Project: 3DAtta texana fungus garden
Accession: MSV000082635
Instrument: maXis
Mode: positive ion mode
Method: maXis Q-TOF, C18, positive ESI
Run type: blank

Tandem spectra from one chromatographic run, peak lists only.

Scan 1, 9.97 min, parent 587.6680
# mass,norm. int. %
101.083,2
106.088,3
126.126,2
147.150,3
195.137,2
199.205,2
203.109,2
215.180,2
229.177,2
235.185,2
242.243,2
275.189,3
305.231,3
335.288,2
338.368,2
349.264,4
358.246,2
362.373,2
389.308,2
424.341,3
429.309,2
446.425,2
483.402,2
535.593,2
558.161,2
567.487,2
582.821,2
587.668,100

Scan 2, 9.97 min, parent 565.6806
# mass,norm. int. %
167.109,4
281.354,18
282.339,100
283.303,4
283.338,8
299.368,20
310.377,95
311.268,4
311.382,13
327.403,10
328.400,5
435.320,5
494.425,5
565.686,7

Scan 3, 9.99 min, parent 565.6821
# mass,norm. int. %
134.125,5
176.101,7
179.102,4
181.132,6
191.143,4
205.165,4
237.140,7
238.168,4
281.107,6
282.341,73
283.344,22
284.346,5
299.367,14
300.371,7
303.252,6
309.261,4
310.204,4
310.373,100
311.376,31
328.400,7
333.230,5
562.501,5
563.500,4
564.109,7
565.689,4

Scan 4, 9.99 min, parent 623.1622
# mass,norm. int. %
95.070,12
106.073,10
109.121,9
119.115,9
248.060,9
248.969,9
268.980,11
269.991,14
270.052,8
291.995,9
311.040,8
330.021,17
352.038,24
379.213,10
392.062,12
394.046,23
414.056,11
416.060,14
417.052,17
441.380,10
456.086,20
476.085,24
478.093,50
540.116,100
541.102,11
541.139,17
558.137,43
623.165,89

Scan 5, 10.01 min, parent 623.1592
# mass,norm. int. %
106.010,7
119.115,6
121.126,6
126.016,15
249.032,11
290.064,6
290.998,6
292.000,13
299.334,6
312.013,8
332.022,7
350.036,7
352.038,7
394.056,18
395.049,8
396.067,7
409.215,6
416.075,7
456.084,18
476.105,21
476.266,6
478.089,33
540.118,100
541.121,7
542.117,6
558.128,54
577.482,6
623.163,82

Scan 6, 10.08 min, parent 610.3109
# mass,norm. int. %
149.078,11
167.091,28
221.132,10
225.090,5
239.146,56
240.147,11
267.055,11
269.039,13
281.107,15
282.107,5
285.070,49
286.070,9
299.126,55
300.127,11
301.124,7
303.085,11
345.047,17
355.145,100
356.145,34
357.139,17
373.161,12
374.158,5
401.069,13
415.119,17
416.123,7
419.082,25
420.082,9
421.081,5

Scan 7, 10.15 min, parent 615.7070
# mass,norm. int. %
167.091,14
168.086,6
223.122,11
239.143,25
240.146,11
241.142,20
281.109,8
283.096,12
285.076,12
286.071,11
287.072,17
299.126,13
300.124,8
301.119,14
302.125,11
335.285,6
355.137,18
356.144,15
357.145,46
358.142,17
359.141,10
403.068,10
417.118,9
421.086,19
422.074,12
424.076,7
613.647,7
615.708,100

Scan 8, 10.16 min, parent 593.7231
# mass,norm. int. %
151.143,6
264.241,6
267.069,6
287.183,4
309.946,4
310.375,100
310.694,5
311.386,41
312.389,9
314.273,5
327.357,6
477.397,5
504.440,4
538.677,4
547.070,5

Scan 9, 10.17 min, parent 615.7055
# mass,norm. int. %
167.094,11
169.088,14
239.148,18
240.142,10
241.147,10
269.058,7
285.062,6
286.071,8
288.068,10
299.122,11
300.119,8
301.131,6
301.244,7
302.131,6
305.083,7
346.214,5
348.049,7
349.233,6
355.139,9
356.144,16
357.150,28
358.147,7
359.145,8
417.123,5
481.300,5
613.483,11
613.644,13
615.705,100

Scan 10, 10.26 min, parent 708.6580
# mass,norm. int. %
173.176,5
175.154,5
188.078,5
191.216,5
251.181,5
285.120,4
347.259,6
357.161,5
365.263,7
407.418,6
439.293,17
440.303,6
494.524,5
495.369,93
496.373,22
497.384,7
551.443,100
552.446,22
553.443,9
606.577,5
607.522,88
608.521,29
609.526,7
663.595,52
664.606,14
665.593,6
691.519,6
691.686,5

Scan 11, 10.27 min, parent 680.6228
# mass,norm. int. %
383.221,8
439.296,19
495.369,100
496.374,22
497.380,7
551.443,94
552.448,29
553.450,5
607.517,87
608.523,34
609.528,8
663.591,36
664.598,18
665.600,6

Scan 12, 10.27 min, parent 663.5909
# mass,norm. int. %
233.243,5
383.223,6
439.296,45
440.293,12
495.371,100
496.364,39
497.366,8
551.438,36
552.443,14
607.523,17
608.520,11
622.159,4
663.591,15

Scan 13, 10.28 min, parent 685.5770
# mass,norm. int. %
107.102,1
133.121,1
175.184,1
191.181,1
209.205,1
217.205,1
218.176,1
219.181,1
383.231,1
440.310,1
495.355,1
496.376,3
497.389,2
552.444,4
553.405,1
553.452,4
554.449,1
598.009,1
608.530,1
609.527,2
665.599,2
666.608,1
685.577,100

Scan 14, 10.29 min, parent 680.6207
# mass,norm. int. %
383.224,5
439.294,18
440.291,5
495.368,100
496.372,34
551.444,90
552.450,31
553.451,6
607.515,65
608.519,24
609.522,7
663.591,35
664.592,15

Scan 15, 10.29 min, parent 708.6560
# mass,norm. int. %
439.296,20
440.300,8
495.368,73
496.373,29
497.379,5
551.443,100
552.450,30
553.445,11
607.516,67
608.518,27
609.531,6
663.587,46
664.597,25
665.590,6

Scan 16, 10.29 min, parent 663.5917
# mass,norm. int. %
230.192,5
259.230,5
383.229,8
398.312,5
419.288,8
439.300,43
440.296,18
447.403,6
487.386,5
495.368,100
496.369,35
497.375,11
551.444,40
552.452,19
583.523,6
607.514,38
608.519,19
609.524,6
622.142,5
661.559,5

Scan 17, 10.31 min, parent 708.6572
# mass,norm. int. %
127.141,4
146.146,5
161.163,5
167.112,5
172.136,4
205.204,5
224.108,8
277.267,6
294.230,5
303.227,4
392.312,4
439.286,23
439.345,5
440.295,4
495.370,100
496.370,33
551.439,100
552.444,33
553.455,12
607.516,73
608.524,22
609.520,13
611.522,4
663.592,48
664.598,24
665.581,7
665.614,8
706.648,4

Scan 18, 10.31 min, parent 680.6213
# mass,norm. int. %
197.161,4
439.298,19
495.370,89
496.369,34
497.366,9
551.441,100
552.450,35
553.441,5
607.515,55
608.516,28
663.596,19
664.594,27
665.592,7

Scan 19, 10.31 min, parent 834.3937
# mass,norm. int. %
167.091,8
223.112,45
225.088,10
226.089,7
227.087,5
239.146,7
281.100,6
283.121,4
285.068,21
297.146,9
299.128,40
300.133,9
301.124,5
341.097,9
355.144,100
356.147,34
357.140,16
359.104,20
360.106,5
361.104,6
371.174,16
372.187,6
373.159,8
415.129,6
429.179,15
431.171,4
445.208,5
503.214,6

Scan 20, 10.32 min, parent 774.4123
# mass,norm. int. %
167.095,10
223.109,11
224.116,6
225.092,8
267.056,5
269.037,7
281.110,6
285.068,20
297.145,6
299.126,59
300.131,6
301.121,6
303.082,11
341.084,6
342.086,7
355.145,100
356.147,42
357.138,15
359.104,43
360.110,13
361.099,10
361.125,6
371.179,17
373.168,10
374.168,6
429.178,18
430.176,6
445.216,15

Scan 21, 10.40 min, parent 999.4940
# mass,norm. int. %
223.111,19
224.112,7
225.092,12
267.058,7
281.111,9
285.071,15
297.143,11
299.125,52
300.126,11
301.124,10
341.090,8
355.145,100
356.144,35
357.145,19
359.106,51
360.107,13
371.181,52
372.179,16
373.179,14
374.172,8
415.124,8
429.179,42
430.179,19
431.174,14
445.215,21
446.213,10
447.214,7
503.211,8

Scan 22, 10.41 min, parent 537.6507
# mass,norm. int. %
282.338,100
283.342,24
299.370,10
300.374,5

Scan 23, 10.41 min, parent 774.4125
# mass,norm. int. %
95.099,8
167.096,19
187.137,7
195.137,10
223.113,36
269.038,12
281.111,18
285.067,32
286.067,9
293.242,7
297.142,13
299.126,45
300.130,12
303.081,9
323.823,8
341.091,22
355.145,100
356.140,20
357.142,13
359.105,41
360.097,8
361.105,9
371.189,11
373.156,9
430.235,7
445.216,12
516.484,7
759.827,7

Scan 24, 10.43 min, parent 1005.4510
# mass,norm. int. %
223.110,22
225.099,13
285.067,14
299.125,44
300.127,27
301.125,27
355.145,100
356.144,82
357.144,79
358.146,44
359.106,37
359.138,22
360.107,20
361.103,39
362.103,20
371.179,40
372.181,28
373.175,52
374.176,24
429.180,24
430.182,32
431.177,34
432.179,19
433.177,15
446.215,14
447.210,14
1003.451,49
1005.448,48

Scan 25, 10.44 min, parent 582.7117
# mass,norm. int. %
254.300,6
282.340,100
283.343,20
299.369,27
300.371,9
537.652,10

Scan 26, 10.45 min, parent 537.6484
# mass,norm. int. %
282.339,100
283.341,21
299.368,15

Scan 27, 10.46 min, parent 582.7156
# mass,norm. int. %
282.340,100
283.340,11
299.375,24
300.376,5
537.650,13

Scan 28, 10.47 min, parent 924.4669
# mass,norm. int. %
149.075,20
167.090,47
221.128,24
223.112,23
224.113,15
225.091,26
239.146,72
240.153,11
281.105,16
285.066,14
299.126,30
301.126,14
355.146,100
356.146,23
357.137,11
359.105,36
361.103,16
371.175,21
415.123,21
419.088,11
429.177,28
431.176,23
445.216,16
461.044,29
475.110,11
549.144,14
563.190,12
725.307,15

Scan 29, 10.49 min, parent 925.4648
# mass,norm. int. %
167.094,33
224.113,9
225.090,20
239.146,32
240.153,13
271.262,8
277.220,9
282.124,9
299.123,37
300.122,8
341.097,11
343.094,17
355.142,100
356.142,36
357.141,9
359.105,46
360.100,18
371.177,36
372.180,14
415.123,11
419.097,10
429.178,43
430.192,9
432.158,10
475.096,11
503.211,9
638.215,9
639.246,11

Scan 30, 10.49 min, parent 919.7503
# mass,norm. int. %
221.132,38
297.149,31
299.124,30
309.224,29
355.144,95
356.146,36
371.178,100
445.202,34
445.349,26
478.361,28
491.349,31
503.207,30
506.371,47
518.333,27
551.426,26
551.488,30
563.372,56
578.404,38
579.408,58
591.383,56
597.498,26
604.398,26
609.395,32
622.405,97
623.416,29
677.423,26
901.742,87
902.731,40

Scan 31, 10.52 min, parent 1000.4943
# mass,norm. int. %
149.080,13
167.092,23
223.111,21
225.086,8
225.114,8
239.144,18
281.112,8
283.105,7
286.071,7
287.266,7
297.147,14
299.124,32
300.128,11
327.349,8
341.086,11
355.146,100
356.149,52
357.144,18
359.103,19
360.104,9
371.175,15
372.180,28
415.121,14
416.132,7
429.185,19
445.216,12
503.209,9
504.218,12

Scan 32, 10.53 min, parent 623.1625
# mass,norm. int. %
104.013,8
147.004,9
191.155,10
227.023,13
235.297,11
247.983,10
291.176,9
307.024,12
322.357,9
332.032,9
333.239,8
335.037,8
350.034,12
351.022,10
394.049,21
414.049,10
456.082,37
470.195,8
476.081,16
476.112,19
478.040,11
478.090,35
540.117,60
541.112,13
558.133,35
621.540,9
621.642,8
623.158,100

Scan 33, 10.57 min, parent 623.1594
# mass,norm. int. %
126.021,7
168.038,7
181.161,12
187.001,8
212.961,7
228.015,10
265.305,7
288.003,7
290.000,15
334.007,10
338.021,7
354.052,7
355.057,7
392.059,8
394.049,15
414.052,24
416.058,14
456.080,8
476.099,18
478.086,36
479.076,12
540.127,46
541.134,14
558.127,17
602.137,7
621.531,9
621.596,8
623.161,100

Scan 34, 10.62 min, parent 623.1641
# mass,norm. int. %
105.092,12
151.150,10
228.049,10
229.974,10
231.032,13
269.053,13
270.996,9
288.002,23
312.012,38
312.079,11
332.029,26
333.984,10
367.394,9
374.104,13
394.043,24
396.050,13
414.060,25
416.062,35
458.075,11
476.093,38
477.415,10
478.088,55
487.372,10
540.117,94
541.109,31
558.131,22
614.940,10
623.165,100

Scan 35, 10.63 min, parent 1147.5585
# mass,norm. int. %
167.089,7
169.091,7
223.114,11
224.110,7
225.105,6
239.146,9
240.140,6
285.070,9
287.069,9
299.128,36
355.142,100
356.146,34
357.154,24
358.148,10
359.104,37
360.100,11
361.096,6
371.179,78
372.183,26
373.175,7
416.129,6
429.179,40
430.178,17
431.168,8
445.212,18
447.215,11
503.215,7
505.211,7

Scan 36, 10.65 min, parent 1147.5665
# mass,norm. int. %
147.102,5
167.094,5
223.114,36
225.109,5
285.074,11
286.070,5
295.169,5
297.151,7
299.125,30
300.128,11
301.124,8
355.145,100
356.144,47
357.143,22
359.104,43
360.102,16
361.260,5
371.179,72
372.181,35
373.181,16
429.182,65
430.186,18
431.173,9
445.212,35
446.212,9
447.195,5
448.215,6
503.214,11

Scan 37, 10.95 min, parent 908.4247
# mass,norm. int. %
105.095,10
223.111,28
224.116,5
225.085,8
226.095,6
281.104,5
285.068,9
286.063,6
297.142,5
299.128,35
300.132,10
301.125,7
302.120,6
304.091,6
341.092,8
355.146,100
356.148,26
357.144,28
357.220,5
358.148,8
359.105,45
360.110,5
371.185,25
372.179,19
429.181,23
445.226,9
446.209,9
905.746,7

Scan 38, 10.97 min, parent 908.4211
# mass,norm. int. %
167.091,12
223.113,30
225.099,16
281.110,12
282.108,10
285.070,18
286.075,10
287.069,7
297.145,7
299.124,48
300.127,16
301.119,9
303.087,6
341.092,9
355.146,100
356.150,31
357.145,24
359.104,39
360.106,15
371.177,34
372.182,11
373.158,7
373.189,6
374.173,6
429.182,31
430.187,9
431.175,9
445.215,6

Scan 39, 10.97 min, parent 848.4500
# mass,norm. int. %
167.091,6
223.112,29
225.086,6
239.145,7
267.054,7
281.114,5
282.113,7
285.074,22
286.074,7
297.144,11
299.127,38
300.129,14
355.144,100
356.150,12
357.152,11
358.144,5
359.105,55
360.107,13
361.108,10
371.176,20
372.186,12
373.171,5
374.175,5
429.178,21
430.181,10
431.179,5
445.214,9
446.215,9

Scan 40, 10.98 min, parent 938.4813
# mass,norm. int. %
167.094,15
175.210,8
223.113,21
225.087,20
237.130,86
238.137,19
239.143,30
240.133,10
281.113,11
283.110,9
285.074,10
299.131,39
300.128,12
311.160,13
341.094,20
342.089,11
355.147,100
356.144,48
357.148,23
359.100,39
360.110,15
371.178,43
372.178,12
373.188,9
429.179,39
430.191,15
431.186,12
445.226,20

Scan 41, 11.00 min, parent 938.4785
# mass,norm. int. %
147.143,11
167.092,10
221.137,13
223.109,23
237.132,74
238.136,15
240.131,10
251.187,10
267.057,12
287.068,10
297.145,9
299.132,37
311.164,16
355.145,100
356.149,32
357.143,29
359.104,45
360.102,25
361.109,13
371.179,42
372.179,24
373.162,32
429.186,44
430.180,18
445.227,11
447.214,21
673.199,13
936.922,10

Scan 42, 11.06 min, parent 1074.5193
# mass,norm. int. %
149.073,7
167.093,23
223.112,10
225.105,12
281.107,8
285.069,21
297.148,8
299.124,49
300.127,13
301.117,12
355.145,100
356.146,44
357.153,16
358.139,12
359.108,40
360.109,22
371.181,51
372.182,33
373.169,26
416.116,9
429.179,34
430.180,17
431.175,17
445.219,34
446.220,15
447.212,15
503.217,9
505.223,9

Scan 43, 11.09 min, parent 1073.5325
# mass,norm. int. %
167.091,6
223.112,13
225.099,4
239.147,7
281.110,8
285.069,10
297.148,8
299.126,34
300.126,9
301.124,4
341.092,7
355.146,100
356.147,31
357.144,19
359.104,33
360.106,8
361.104,8
371.179,42
372.182,17
373.176,16
415.128,6
429.180,35
430.179,15
431.178,9
445.214,16
446.215,8
447.208,6
503.216,7

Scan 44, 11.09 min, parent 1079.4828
# mass,norm. int. %
223.112,25
281.106,14
285.072,15
297.149,15
299.126,35
300.126,30
301.122,23
355.146,100
356.147,70
357.145,79
358.142,31
359.108,13
359.133,15
360.102,31
361.106,37
371.179,55
372.181,43
373.177,60
374.177,28
429.179,31
430.177,35
431.179,43
432.175,29
446.217,18
447.209,20
448.210,16
1077.481,20
1079.485,18

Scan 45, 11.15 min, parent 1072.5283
# mass,norm. int. %
223.108,23
225.091,6
239.145,6
295.168,6
297.147,10
299.123,19
300.122,5
355.145,100
356.145,22
357.146,13
359.105,26
360.107,8
361.098,11
371.181,42
372.182,15
373.176,14
429.177,26
430.169,6
431.183,7
445.217,17
446.214,8
448.186,4
503.215,13
504.223,5

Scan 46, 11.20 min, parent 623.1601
# mass,norm. int. %
195.140,11
225.031,13
229.977,11
269.995,19
286.021,12
290.986,11
291.189,10
300.369,10
333.019,10
344.276,14
350.273,12
352.040,18
394.056,12
395.096,12
416.065,41
434.062,19
447.982,12
456.075,17
458.073,18
476.047,12
478.089,22
494.108,18
540.120,66
541.122,17
542.160,10
558.132,37
602.152,12
623.168,100

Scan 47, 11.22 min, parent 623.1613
# mass,norm. int. %
125.126,19
127.021,10
205.028,10
207.006,10
244.984,10
245.986,14
249.038,12
291.229,9
292.986,17
313.009,12
319.130,10
334.031,11
394.053,46
396.043,10
401.273,9
412.071,14
414.072,23
416.053,16
436.077,12
456.094,20
456.155,11
476.089,20
478.087,36
496.105,12
540.120,100
558.134,44
602.162,11
623.159,74

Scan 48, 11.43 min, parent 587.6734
# mass,norm. int. %
124.032,3
135.143,4
190.135,3
196.186,4
198.179,3
255.157,2
281.200,2
282.224,3
315.259,2
391.346,4
510.208,2
541.895,3
585.481,2
586.167,2
587.674,100

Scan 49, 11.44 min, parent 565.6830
# mass,norm. int. %
95.071,7
95.107,8
113.086,8
123.142,7
125.041,7
133.166,5
142.103,5
169.180,5
193.126,5
200.189,5
227.111,5
233.167,6
239.292,5
282.307,6
282.338,83
283.341,27
310.376,100
311.375,18
325.394,7
339.233,5
357.202,4
438.346,4
495.964,5
509.442,4
547.681,5
548.592,4
548.668,5
562.454,4

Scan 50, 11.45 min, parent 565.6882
# mass,norm. int. %
282.340,100
283.345,12
299.369,11
310.378,88
311.384,23
327.408,8

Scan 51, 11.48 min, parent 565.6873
# mass,norm. int. %
282.340,87
283.342,17
299.373,23
310.377,100
311.380,29
327.406,21
328.409,5
565.682,7
